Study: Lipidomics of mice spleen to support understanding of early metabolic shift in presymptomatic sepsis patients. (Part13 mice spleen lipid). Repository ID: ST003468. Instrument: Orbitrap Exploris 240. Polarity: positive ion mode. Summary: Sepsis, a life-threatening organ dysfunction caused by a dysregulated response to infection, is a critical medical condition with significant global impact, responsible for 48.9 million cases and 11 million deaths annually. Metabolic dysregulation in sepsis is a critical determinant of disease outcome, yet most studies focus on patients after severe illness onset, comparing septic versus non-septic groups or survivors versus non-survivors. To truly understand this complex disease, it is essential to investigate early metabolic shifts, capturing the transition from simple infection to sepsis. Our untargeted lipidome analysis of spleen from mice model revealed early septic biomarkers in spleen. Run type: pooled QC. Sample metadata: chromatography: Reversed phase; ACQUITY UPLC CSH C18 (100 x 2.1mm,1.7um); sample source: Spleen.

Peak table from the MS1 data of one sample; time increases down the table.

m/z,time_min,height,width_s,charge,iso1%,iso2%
635.501,14.27,5.2e6,3,1,46,-
1276.412,14.27,8.4e5,3,-,-,-
597.546,14.27,8.0e5,3,-,-,-
1458.311,14.27,5.7e5,3,-,-,-
1445.378,14.28,1.8e6,6,-,-,-
647.459,14.28,1.7e6,4,1,52,-
1333.224,14.28,1.4e6,15,-,-,-
1308.301,14.28,1.4e6,7,1,123,-
1371.270,14.28,1.2e6,10,1,73,-
1448.379,14.28,1.1e6,5,1,70,-
1444.376,14.28,9.5e5,6,-,-,-
983.260,14.28,8.3e5,4,-,-,-
1402.249,14.28,6.9e5,3,1,134,-
836.236,14.28,4.8e5,3,-,-,-
1084.304,14.29,1.7e6,5,1,83,95
1177.303,14.29,1.7e6,7,1,45,-
1447.258,14.29,1.3e6,7,-,-,-
687.513,14.29,1.2e6,3,-,-,-
851.252,14.29,7.9e5,23,-,-,-
777.233,14.29,7.4e5,18,-,-,-
1112.340,14.30,3.8e6,5,1,110,-
1341.330,14.30,1.7e6,3,1,72,-
640.587,14.30,1.3e6,5,1,40,-
894.694,14.30,1.2e6,5,1,64,-
1098.321,14.30,1.2e6,5,-,-,-
463.131,14.30,7.2e5,6,-,-,-
744.260,14.30,5.0e5,11,-,-,-
1156.394,14.31,7.1e6,3,1,110,82
1116.514,14.31,5.5e6,3,1,57,31
1115.194,14.31,4.9e6,3,3,119,-
1115.226,14.31,4.3e6,3,-,-,-
359.028,14.31,3.4e6,3,1,20,20
299.062,14.31,3.4e6,5,-,-,-
1155.383,14.31,3.3e6,3,-,-,-
1115.482,14.31,3.3e6,5,-,-,-
355.070,14.31,3.2e6,4,1,37,-
1141.368,14.31,2.2e6,3,-,-,-
268.978,14.31,2.1e6,4,-,-,-
778.590,14.31,2.0e6,8,1,58,-
285.009,14.31,1.8e6,3,-,-,-
1160.285,14.31,1.8e6,8,-,-,-
1284.285,14.31,1.7e6,5,-,-,-
1114.561,14.31,1.6e6,3,-,-,-
1146.266,14.31,1.1e6,8,-,-,-
1329.316,14.31,1.1e6,6,1,62,-
554.176,14.31,1.0e6,15,-,-,-
1165.362,14.31,9.2e5,3,1,86,-
279.342,14.31,9.2e5,3,-,-,-
279.093,14.31,8.9e5,3,-,-,-
1162.274,14.31,8.6e5,10,-,-,-
278.593,14.31,7.9e5,3,-,-,-
1232.376,14.31,7.2e5,6,1,116,-
721.595,14.31,7.2e5,5,-,-,-
565.566,14.31,6.9e5,16,-,-,-
279.084,14.31,6.4e5,3,-,-,-
1116.481,14.32,4.5e6,3,-,-,-
1037.270,14.32,3.5e6,3,1,94,81
1099.328,14.32,2.0e6,5,1,107,91
1116.560,14.32,1.9e6,3,-,-,-
645.543,14.32,1.2e6,5,-,-,-
278.843,14.32,9.7e5,3,-,-,-
281.051,14.32,8.4e5,3,-,-,-
278.835,14.32,7.3e5,3,-,-,-
716.641,14.32,6.9e5,3,-,-,-
1194.252,14.33,8.1e5,10,-,-,-
944.347,14.33,7.0e5,3,-,-,-
1186.358,14.34,5.7e6,3,1,103,-
1010.324,14.34,3.0e6,3,1,99,74
950.286,14.34,2.2e6,3,1,84,68
1123.240,14.34,1.6e6,9,-,-,-
1159.290,14.34,1.5e6,9,-,-,-
1193.370,14.34,9.7e5,11,-,-,-
1147.265,14.34,8.5e5,7,-,-,-
1280.305,14.35,4.2e6,3,1,118,-
1476.242,14.35,2.6e6,21,-,-,-
1145.274,14.35,1.5e6,11,-,-,-
1338.383,14.35,1.5e6,5,1,75,-
1158.289,14.35,1.1e6,10,-,-,-
1336.383,14.35,1.0e6,4,-,-,-
980.332,14.35,6.5e5,3,1,76,-
1355.359,14.36,1.9e6,3,-,-,-
1224.333,14.36,1.1e6,4,-,-,-
1161.280,14.36,1.0e6,8,-,-,-
300.144,14.36,4.6e5,5,-,-,-
1369.272,14.37,1.3e6,10,-,-,-
1478.242,14.38,4.2e6,21,1,84,60
772.274,14.38,3.0e6,3,1,70,65
686.585,14.38,2.7e6,4,1,43,17
707.703,14.38,1.8e6,4,1,56,-
1318.230,14.38,1.2e6,3,1,89,-
1102.303,14.38,9.8e5,5,-,-,-
870.695,14.38,9.6e5,5,1,45,-
1100.301,14.38,7.5e5,8,-,-,-
693.689,14.38,5.5e5,3,-,-,-
1146.332,14.40,2.7e6,6,-,-,-
1281.372,14.40,1.0e6,3,1,79,70
1044.332,14.40,6.0e5,5,-,-,-
1278.407,14.40,5.5e5,5,-,-,-
1001.287,14.40,5.5e5,14,-,-,-
1373.270,14.40,5.0e5,3,-,-,-
892.244,14.41,6.4e6,4,1,90,75
1232.272,14.41,1.4e6,4,1,114,106
966.317,14.41,1.0e6,3,1,94,86
1284.274,14.41,5.8e5,3,1,99,-
794.687,14.41,5.4e5,3,-,-,-
949.306,14.41,5.3e5,3,-,-,-
948.306,14.41,5.0e5,3,-,-,-
834.679,14.42,6.1e6,4,1,54,17
622.613,14.42,6.1e6,4,1,48,13
644.595,14.42,3.6e6,3,1,47,-
1477.242,14.42,3.3e6,14,-,-,-
604.603,14.42,2.4e6,3,1,38,-
1357.321,14.42,2.4e6,4,-,-,-
1176.210,14.42,1.4e6,4,1,117,-
695.702,14.42,1.3e6,4,1,57,-
1354.255,14.42,1.2e6,12,1,128,-
1306.400,14.42,1.2e6,6,1,130,-
990.408,14.42,9.2e5,3,1,90,107
962.376,14.42,9.2e5,3,-,-,-
1297.286,14.42,8.0e5,3,-,-,-
1249.337,14.42,6.9e5,5,-,-,-
660.569,14.42,5.0e5,3,-,-,-
1262.355,14.43,5.0e6,4,1,113,-
1272.258,14.43,4.0e6,23,-,-,-
1257.438,14.43,1.5e6,3,1,98,64
1256.437,14.43,1.2e6,3,-,-,-
1236.323,14.43,6.8e5,5,-,-,-
906.259,14.44,7.1e6,3,1,88,62
1339.340,14.44,9.4e5,3,-,-,-
629.196,14.44,8.0e5,19,-,-,-
1369.102,14.45,3.3e6,4,2,240,-
1371.098,14.45,2.9e6,4,2,231,-
355.070,14.45,2.7e6,4,1,28,-
1333.345,14.45,2.6e6,4,1,117,-
1409.410,14.45,2.6e6,4,-,-,-
268.978,14.45,1.9e6,4,-,-,-
342.720,14.45,1.3e6,3,-,-,-
342.353,14.45,1.2e6,4,2,62,-
1420.389,14.45,1.1e6,4,1,94,62
1440.460,14.45,1.0e6,4,1,87,-
1382.394,14.45,9.0e5,5,-,-,-
1112.345,14.45,8.6e5,4,-,-,-
817.715,14.45,7.1e5,4,-,-,-
281.052,14.45,7.1e5,3,-,-,-
1251.326,14.45,7.1e5,9,-,-,-
304.300,14.45,6.4e5,10,-,-,-
343.351,14.45,6.0e5,3,-,-,-
1418.373,14.45,4.7e5,8,-,-,-
1389.308,14.46,7.2e6,4,1,127,-
1368.165,14.46,6.2e6,4,-,-,-
1368.604,14.46,5.8e6,4,-,-,-
1371.557,14.46,3.4e6,5,-,-,-
359.029,14.46,3.0e6,4,1,24,-
1373.158,14.46,2.9e6,3,-,-,-
1395.400,14.46,2.9e6,4,-,-,-
1354.360,14.46,2.9e6,4,1,108,-
299.062,14.46,2.7e6,4,1,22,-
1373.600,14.46,2.4e6,4,-,-,-
1371.663,14.46,2.3e6,4,2,194,-
1353.359,14.46,2.1e6,3,-,-,-
1373.201,14.46,2.0e6,3,-,-,-
1369.041,14.46,1.5e6,3,-,-,-
285.010,14.46,1.4e6,4,-,-,-
1369.726,14.46,1.4e6,3,-,-,-
203.081,14.46,1.4e6,5,-,-,-
1126.391,14.46,1.3e6,3,1,79,83
1428.356,14.46,1.3e6,6,-,-,-
429.089,14.46,1.2e6,4,-,-,-
342.103,14.46,1.2e6,4,-,-,-
1113.342,14.46,1.1e6,4,-,-,-
342.339,14.46,1.0e6,4,-,-,-
342.470,14.46,9.9e5,3,2,64,-
1394.401,14.46,9.5e5,3,-,-,-
342.603,14.46,9.5e5,5,2,70,-
297.082,14.46,9.1e5,32,-,-,-
342.089,14.46,8.6e5,3,-,-,-
342.839,14.46,8.2e5,4,-,-,-
342.589,14.46,7.9e5,3,-,-,-
415.037,14.46,7.7e5,3,-,-,-
1397.307,14.46,6.2e5,6,-,-,-
953.284,14.46,5.3e5,5,-,-,-
1336.342,14.47,4.8e6,4,1,47,26
1368.665,14.47,2.1e6,4,1,130,-
950.286,14.47,1.8e6,5,1,49,60
1383.396,14.47,1.2e6,4,1,70,-
1371.725,14.47,1.2e6,3,-,-,-
703.214,14.47,1.2e6,67,-,-,-
1419.380,14.47,7.4e5,5,-,-,-
829.717,14.47,5.6e5,8,-,-,-
1330.318,14.47,5.2e5,8,-,-,-
203.086,14.48,2.7e6,5,-,-,-
776.232,14.48,1.2e6,61,-,-,-
288.922,14.48,7.0e5,10,-,-,-
1192.261,14.49,1.1e6,19,1,68,-
1482.239,14.49,1.0e6,5,-,-,-
1417.374,14.49,8.0e5,36,-,-,-
671.614,14.49,6.6e5,3,-,-,-
1100.214,14.50,1.6e6,7,1,109,95
1190.264,14.50,9.9e5,9,-,-,-
850.251,14.50,7.9e5,19,-,-,-
